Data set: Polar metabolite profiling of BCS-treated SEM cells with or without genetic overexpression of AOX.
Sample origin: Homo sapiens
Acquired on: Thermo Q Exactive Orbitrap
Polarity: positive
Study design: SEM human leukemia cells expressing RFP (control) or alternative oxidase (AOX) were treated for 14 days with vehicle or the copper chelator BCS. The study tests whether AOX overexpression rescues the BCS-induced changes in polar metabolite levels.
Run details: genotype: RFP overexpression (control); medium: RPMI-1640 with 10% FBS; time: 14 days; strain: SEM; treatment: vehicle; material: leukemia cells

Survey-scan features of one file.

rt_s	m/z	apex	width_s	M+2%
527	133.068	5.6e6	7	-
527	118.079	3.0e6	19	-
527	164.084	1.4e6	19	-
528	132.065	8.5e7	16	1
528	104.107	9.9e6	19	-
528	86.060	2.3e6	12	4
528	355.066	8.7e5	12	-
531	132.076	2.5e7	12	-
531	90.055	5.8e6	6	-
531	189.196	1.5e6	25	-
533	280.091	9.6e5	7	-
534	441.160	3.0e7	10	3
536	258.109	1.5e8	10	1
536	129.065	1.2e6	12	-
536	442.125	8.7e5	4	-
537	90.055	9.9e6	6	-
537	94.062	4.2e6	6	-
537	232.042	2.6e6	7	-
537	120.065	2.3e6	13	-
537	143.056	1.6e6	7	-
537	230.026	8.7e5	7	-
537	204.043	6.8e5	19	-
539	333.084	4.5e7	35	4
539	336.088	7.3e6	37	4
539	345.054	7.5e5	9	-
539	666.127	7.2e5	12	-
540	337.029	4.8e6	15	9
540	251.036	1.8e6	12	8
540	319.018	1.5e6	16	4
540	210.060	1.5e6	16	-
542	126.022	2.4e7	13	4
542	192.050	6.2e6	15	-
542	199.021	5.9e6	19	-
542	129.018	5.5e6	6	-
542	148.060	4.3e6	21	-
542	174.039	3.5e6	15	-
542	394.075	9.8e5	25	-
542	486.069	8.5e5	18	-
542	367.003	6.9e5	6	-
542	166.070	6.8e5	15	-
543	177.039	4.1e7	15	1
543	141.018	9.3e6	15	1
543	95.012	4.1e6	13	-
543	194.065	4.0e6	16	-
543	368.080	2.3e6	16	-
543	373.035	1.0e6	18	-
543	323.093	9.0e5	16	-
543	159.028	8.2e5	15	-
543	113.023	7.3e5	18	-
543	111.007	6.8e5	16	-
545	362.058	1.7e6	26	-
546	378.081	4.5e6	31	4
546	110.027	3.6e6	12	5
546	255.016	1.3e6	21	-
549	170.057	4.2e7	12	1
549	361.055	1.3e7	25	-
549	348.068	7.2e6	10	-
549	101.071	2.4e6	6	-
549	237.005	1.4e6	21	-
549	276.997	1.1e6	32	-
549	147.069	8.7e5	16	-
549	72.080	7.6e5	7	-
551	84.044	1.1e7	7	-
551	360.059	3.4e6	25	-
551	377.085	1.1e6	31	-
552	130.053	1.7e6	13	-
552	147.081	1.3e6	13	-
554	233.076	7.5e5	26	-
555	130.049	3.2e8	13	1
555	147.076	2.7e8	12	1
555	131.053	1.8e7	13	13
555	84.044	1.4e7	7	-
555	171.076	5.8e6	13	-
555	101.071	4.2e6	9	-
555	148.073	2.2e6	10	-
558	664.112	9.1e6	10	6
558	116.034	2.5e6	4	-
558	74.023	1.1e6	6	-
558	332.560	1.0e6	9	-
558	375.038	8.2e5	31	-
559	141.018	2.9e6	6	-
561	133.060	1.3e8	10	1
561	87.055	1.0e7	6	-
561	134.064	6.0e6	10	-
561	88.039	1.1e6	13	-
561	284.027	7.1e5	22	-
562	116.034	5.5e6	6	-
562	134.057	9.7e5	10	-
562	189.195	6.8e5	9	-
564	104.070	2.7e6	4	-
564	493.108	2.3e6	10	7
564	118.086	1.6e6	22	-
564	263.086	9.0e5	10	-
564	133.056	7.6e5	9	-
565	87.055	8.6e6	6	-
565	383.036	7.6e6	32	-
565	162.075	5.0e6	4	-
565	90.055	3.0e6	9	-
565	191.066	2.1e6	9	-
565	382.040	2.0e6	32	-
565	399.010	1.1e6	34	-
567	224.076	1.9e6	9	-
567	190.070	8.7e5	9	-
568	162.076	1.1e7	9	1
568	104.070	7.9e6	9	-
568	106.050	5.2e6	9	-
568	180.086	3.2e6	10	-
568	87.044	1.5e6	10	-
568	86.060	1.5e6	7	-
568	144.065	1.5e6	9	-
571	118.086	2.7e6	9	-
573	84.044	6.3e6	6	-
574	131.117	2.3e6	9	-
574	252.107	9.3e5	12	-
576	355.066	1.5e6	13	-
576	148.065	7.9e5	10	-
576	148.053	7.8e5	12	-
576	76.039	7.0e5	15	-
577	118.086	2.7e6	6	-
579	148.060	2.3e8	9	1
579	130.049	1.1e8	10	1
579	84.044	1.4e7	7	-
579	102.055	1.1e7	9	-
579	154.074	6.1e6	10	-
579	216.062	2.4e6	10	-
579	171.076	2.1e6	13	-
579	131.033	1.0e6	10	-
579	149.057	9.0e5	9	-
579	238.044	7.7e5	7	-
579	278.086	7.2e5	9	-
580	74.096	1.9e6	19	-
580	136.063	1.7e6	12	-
580	132.065	1.1e6	6	-
583	131.117	3.2e6	18	-
583	159.076	9.1e5	15	-
585	399.141	6.8e6	16	4
585	114.091	1.5e6	39	-
586	339.106	3.2e6	12	-
586	184.062	1.7e6	12	-
586	156.042	9.1e5	15	-
586	395.158	8.0e5	13	-
588	367.136	6.1e7	10	2
588	206.054	2.7e6	15	-
588	124.999	2.5e6	9	-
588	427.103	2.1e6	9	-
588	389.119	9.3e5	9	-
589	184.073	5.2e8	16	1
589	185.070	1.6e6	10	-
589	176.103	1.1e6	16	-
591	134.044	2.0e6	10	-
591	98.983	1.0e6	10	-
592	184.064	3.1e6	15	-
592	184.079	2.6e6	13	-
592	139.055	9.2e5	10	-
594	262.050	9.0e6	21	4
595	688.127	3.5e6	10	10
595	691.130	7.4e5	10	-
598	505.068	4.6e7	12	9
598	508.070	7.6e6	12	8
598	189.196	1.3e6	66	-
600	118.086	2.2e6	21	-
600	527.050	1.1e6	13	8
600	173.021	9.4e5	10	-
601	148.060	1.6e7	6	-
601	130.049	9.9e6	6	-
601	147.076	3.3e6	6	-
601	132.065	1.0e6	6	-
601	258.109	9.8e5	6	-
601	84.044	9.1e5	6	-
604	477.078	2.1e6	16	4
605	250.091	1.5e6	12	-
607	166.070	2.3e7	9	1
608	210.060	1.5e6	15	-
608	192.050	1.0e6	15	-
608	320.059	7.6e5	15	-
610	184.065	7.8e5	10	-
611	428.034	4.2e6	13	3
613	74.096	2.0e6	247	-
613	118.086	1.9e6	11	-
614	138.055	9.6e5	11	-
614	245.112	7.7e5	13	-
614	293.097	7.0e5	14	-
616	608.087	3.8e6	12	6
616	204.086	2.7e6	11	-
616	630.065	7.3e5	12	-
622	165.087	3.5e6	6	-
622	132.065	1.8e6	6	-
622	231.097	1.4e6	12	-
622	258.109	1.3e6	6	-
622	275.087	9.3e5	12	-
622	278.086	8.0e5	6	-
622	321.091	7.6e5	6	-
622	249.107	7.4e5	6	-
636	148.060	4.1e6	6	-
636	130.050	3.1e6	6	-
636	118.086	1.9e6	277	-
636	132.065	7.6e5	6	-
636	147.076	7.2e5	6	-
639	156.076	9.0e5	35	-
640	263.123	5.3e6	9	2
